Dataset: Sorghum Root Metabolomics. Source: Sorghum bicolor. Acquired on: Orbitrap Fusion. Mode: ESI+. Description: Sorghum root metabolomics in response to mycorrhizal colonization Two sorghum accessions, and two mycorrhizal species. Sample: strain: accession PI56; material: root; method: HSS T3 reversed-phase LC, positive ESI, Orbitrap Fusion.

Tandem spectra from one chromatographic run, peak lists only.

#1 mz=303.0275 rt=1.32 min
strong (>30%): 233.0101 218.9831 190.9881
medium (5-30%): 190.0045
weak (<5%): 218.9585

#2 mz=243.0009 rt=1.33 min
strong (>30%): 220.9809 192.9858 191.9890
medium (5-30%): 219.9839 191.0045 164.9907 163.9941 155.0063 136.9956
weak (<5%): 190.9875

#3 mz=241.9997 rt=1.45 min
strong (>30%): 218.9835 190.9886
medium (5-30%): 162.9936 153.0093 134.9987

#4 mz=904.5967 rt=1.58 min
strong (>30%): 364.7907 348.8166 296.8030 280.8293 212.8416
medium (5-30%): 524.6940 416.8020 416.7423 332.8440 264.8553 122.9238
weak (<5%): 598.6028 324.0734 196.8666 180.9387 123.0184

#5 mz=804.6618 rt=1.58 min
strong (>30%): 280.8290 212.8417
medium (5-30%): 465.9505 416.7421 370.7471 364.7903 348.8160 342.9569 332.8420 298.8018 296.8040 264.8551 214.8394 196.8679 122.9241
weak (<5%): 239.2066 201.9854

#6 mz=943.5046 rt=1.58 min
strong (>30%): 388.7191 372.7447 370.7469
medium (5-30%): 810.4539 786.7626 672.5858 524.6879 456.7053 454.7090 440.7337 438.7336 386.7219 356.7710 354.7736 212.8419 122.9239
weak (<5%): 252.0564

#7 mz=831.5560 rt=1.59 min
strong (>30%): 528.6514 512.6783 354.7736 212.8416
medium (5-30%): 496.7041 370.7481 338.7987 122.9238 86.0313
weak (<5%): 353.8384 334.0205 214.8390

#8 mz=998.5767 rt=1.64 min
strong (>30%): 290.8468 274.8728 208.9720 206.8854 122.9239
medium (5-30%): 969.6924 292.9314 292.8425 258.8993 190.9113

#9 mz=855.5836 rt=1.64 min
strong (>30%): 290.8470 274.8726 208.9719 206.8851 122.9239
medium (5-30%): 398.8717 366.8783 360.9201 314.9155 292.9329 292.8452 276.8709 212.8421 210.9709 208.8834 192.9981 190.9108 124.9222

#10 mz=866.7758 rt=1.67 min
strong (>30%): 208.9721
medium (5-30%): 400.9644 378.9826 363.0088 222.9881 210.9702 192.9982
weak (<5%): 416.9378 344.9978

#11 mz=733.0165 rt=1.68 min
strong (>30%): 222.9877 208.9721
medium (5-30%): 344.9987 210.9711 192.9981

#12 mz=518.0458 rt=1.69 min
strong (>30%): 177.0243
medium (5-30%): 210.9704 194.9966 192.9985 159.9979

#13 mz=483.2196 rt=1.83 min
strong (>30%): 126.0655
medium (5-30%): 382.1362 242.4288 173.5193 173.5005
weak (<5%): 246.4125

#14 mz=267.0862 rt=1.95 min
strong (>30%): 136.0619
medium (5-30%): 230.8780 178.0585 169.0161

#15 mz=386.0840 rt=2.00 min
strong (>30%): 386.0833 340.0777 283.0563
medium (5-30%): 224.0195

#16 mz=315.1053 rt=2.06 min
strong (>30%): 315.1045
medium (5-30%): 173.5199 173.5006
weak (<5%): 175.5177 167.6057 82.1084

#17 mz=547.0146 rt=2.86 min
strong (>30%): 372.9976 354.9869 336.9767 329.0082 310.9972 283.0023 235.0025 216.9915
medium (5-30%): 301.0117 292.9853 285.0200 267.0075 264.9912 257.0231 239.0121 200.9171 173.0033 163.0171

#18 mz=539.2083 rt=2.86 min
strong (>30%): 133.0601
medium (5-30%): 459.5540 167.0692 87.0547

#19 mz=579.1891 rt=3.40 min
strong (>30%): 579.1888
medium (5-30%): 315.1045
weak (<5%): 347.1263 118.9996 106.0045

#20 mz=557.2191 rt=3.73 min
strong (>30%): 133.0600
medium (5-30%): 87.0547

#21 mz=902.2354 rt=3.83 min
strong (>30%): 347.0420 346.0341 298.0130 287.9926 270.0178 244.0023
medium (5-30%): 328.0221 316.0251 299.9922 275.9922 262.0135 258.0186 247.9978 221.9967 220.0036 215.9708 211.9761 185.9607

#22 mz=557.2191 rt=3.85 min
strong (>30%): 133.0601
medium (5-30%): 87.0547

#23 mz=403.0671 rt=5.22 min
strong (>30%): 241.0135
medium (5-30%): 318.6589 240.9889 224.9923 183.9338

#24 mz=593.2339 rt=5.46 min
strong (>30%): 269.0804 188.0702
medium (5-30%): 227.0910 205.0973 155.0701 146.0598

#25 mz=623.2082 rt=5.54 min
strong (>30%): 188.0703
medium (5-30%): 205.0969 146.0595

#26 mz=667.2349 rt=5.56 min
strong (>30%): 188.0703
medium (5-30%): 205.0971 146.0596

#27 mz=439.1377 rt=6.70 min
strong (>30%): 214.0524 170.0261 138.0543
weak (<5%): 116.0904

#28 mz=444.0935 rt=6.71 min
strong (>30%): 282.0400
medium (5-30%): 309.0221 236.0331 170.9382

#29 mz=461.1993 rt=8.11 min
strong (>30%): 461.1995 299.0912
medium (5-30%): 173.5153 167.3811 95.6327 93.1797
weak (<5%): 127.8252 82.3321

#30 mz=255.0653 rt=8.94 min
strong (>30%): 255.0647 173.5001
medium (5-30%): 173.5191
weak (<5%): 229.5002 200.2027 170.6110 116.3831 105.4383 101.2781 85.7512

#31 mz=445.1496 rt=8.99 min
strong (>30%): 221.1168
medium (5-30%): 284.0999 283.0957 191.1062 159.1163 131.0487
weak (<5%): 255.0647 221.0919 203.1063

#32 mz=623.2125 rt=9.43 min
strong (>30%): 151.0388
medium (5-30%): 311.1293 291.1021 279.1026 251.1076 137.0593 121.0279
weak (<5%): 295.0815 169.0498

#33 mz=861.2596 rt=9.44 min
strong (>30%): 699.2068 537.1539

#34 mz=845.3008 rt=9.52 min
strong (>30%): 177.0540 151.0383
medium (5-30%): 313.1427 307.0968 281.1161 272.1035 201.0535 196.0722 195.0650 189.0906 187.0756 179.0692 178.0618 175.0749 175.0386 147.0428 145.0277 137.0591

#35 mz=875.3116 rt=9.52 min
strong (>30%): 177.0544 137.0593
medium (5-30%): 325.1081 322.1190 321.1060 311.1282 307.0976 305.0806 291.1020 279.1019 251.1071 201.0543 175.0750 175.0386 161.0594 151.0386 145.0280 133.0279

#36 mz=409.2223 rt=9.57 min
strong (>30%): 391.1532 267.0644
medium (5-30%): 363.1582 255.0635 183.0274
weak (<5%): 373.1445 120.0795

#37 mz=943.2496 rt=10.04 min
strong (>30%): 153.0180
medium (5-30%): 601.1381 517.1160 493.1133 341.1028 279.0508 261.0396 249.0389 219.0287 195.0290 191.0338 179.0340 177.0177
weak (<5%): 667.1470 625.1392 367.0813 297.0616

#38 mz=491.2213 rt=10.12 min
strong (>30%): 491.2205
medium (5-30%): 388.1933 356.2217 173.5214 173.5021
weak (<5%): 215.4352 202.6126 138.5455 103.7818

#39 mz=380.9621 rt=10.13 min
strong (>30%): 380.9610
medium (5-30%): 254.0565 226.0616
weak (<5%): 206.8695 193.1928 177.0540 175.0747

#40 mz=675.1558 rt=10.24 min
strong (>30%): 195.0283 153.0177
medium (5-30%): 339.0718 301.0698
weak (<5%): 321.0594 213.0395

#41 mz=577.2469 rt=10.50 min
strong (>30%): 347.0943
medium (5-30%): 577.2448 253.1394
weak (<5%): 384.6615

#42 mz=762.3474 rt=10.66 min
strong (>30%): 453.2415 344.1400
medium (5-30%): 688.5183 525.2620 350.2141 345.1465 343.1351 275.2011 242.1204 231.0430
weak (<5%): 525.0801 445.5216 333.1909

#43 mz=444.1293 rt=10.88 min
strong (>30%): 196.0752
medium (5-30%): 305.9252 278.9018 196.0551
weak (<5%): 416.1122 180.8089

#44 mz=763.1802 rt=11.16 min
strong (>30%): 763.1798 637.1490
medium (5-30%): 531.1088 509.1219 389.1549 371.0919 362.1673 239.7872
weak (<5%): 360.4031 244.2389 103.9943 103.9862

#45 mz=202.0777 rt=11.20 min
strong (>30%): 143.0250
medium (5-30%): 173.5024
weak (<5%): 173.5195

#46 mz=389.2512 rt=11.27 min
strong (>30%): 389.2502
medium (5-30%): 173.5185 173.4994
weak (<5%): 234.1570 115.7735 112.5244 110.0333 100.5593 84.6744

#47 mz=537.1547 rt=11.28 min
strong (>30%): 398.1146 383.0908 269.0803
medium (5-30%): 417.0956 289.1770
weak (<5%): 493.2424 289.0499

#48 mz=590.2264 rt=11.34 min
strong (>30%): 286.1103 269.0837 197.0627
medium (5-30%): 253.1250 127.0387 122.0266
weak (<5%): 165.0912

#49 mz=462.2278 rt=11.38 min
strong (>30%): 462.2273
medium (5-30%): 445.2026 173.5158 173.4959
weak (<5%): 350.3733 102.3897 90.2623

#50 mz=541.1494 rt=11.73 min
strong (>30%): 384.0987 383.0911 281.0804 269.0802 255.0644
medium (5-30%): 523.1327 405.0951 401.1019 295.0602 121.0276
weak (<5%): 403.0831

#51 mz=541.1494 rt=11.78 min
strong (>30%): 384.0990 383.0913 281.0806 269.0807 255.0649
medium (5-30%): 523.1367 401.1026 121.0278
weak (<5%): 269.0486

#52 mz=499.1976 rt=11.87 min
strong (>30%): 499.1962 337.1439
medium (5-30%): 307.0448 291.1382
weak (<5%): 340.2500 316.7528

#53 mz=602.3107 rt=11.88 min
strong (>30%): 455.2571 352.2309
medium (5-30%): 527.2778 409.2510 345.1497 344.1396 335.2050 334.2203 326.2157 309.1887 308.2034 277.2150 242.1205 231.0432 181.1202

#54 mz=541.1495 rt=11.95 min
strong (>30%): 295.0963 255.0648 121.0277
medium (5-30%): 523.1373 415.1186 299.2580 269.0804 155.0099
weak (<5%): 421.1278

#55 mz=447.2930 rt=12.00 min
strong (>30%): 447.2924
medium (5-30%): 285.1118 285.0765
weak (<5%): 290.8313 146.1826 140.0922 138.9877 102.9708

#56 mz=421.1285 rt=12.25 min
strong (>30%): 301.1068
medium (5-30%): 269.0826 201.0553 121.0277
weak (<5%): 401.4066 242.7301 114.9823

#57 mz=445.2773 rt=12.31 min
strong (>30%): 445.2773
medium (5-30%): 235.4471 173.5196 173.5011 131.1073 121.4044 111.0072

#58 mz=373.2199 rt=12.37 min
strong (>30%): 373.2195
medium (5-30%): 313.1974
weak (<5%): 301.6972 197.9778 184.9612 157.1057

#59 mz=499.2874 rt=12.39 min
strong (>30%): 195.0025
medium (5-30%): 338.2377 337.2361 317.1758 306.2784 247.7713 191.0318

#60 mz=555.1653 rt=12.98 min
strong (>30%): 295.0963 269.0805 121.0278
medium (5-30%): 415.1194 269.1120
weak (<5%): 488.7049
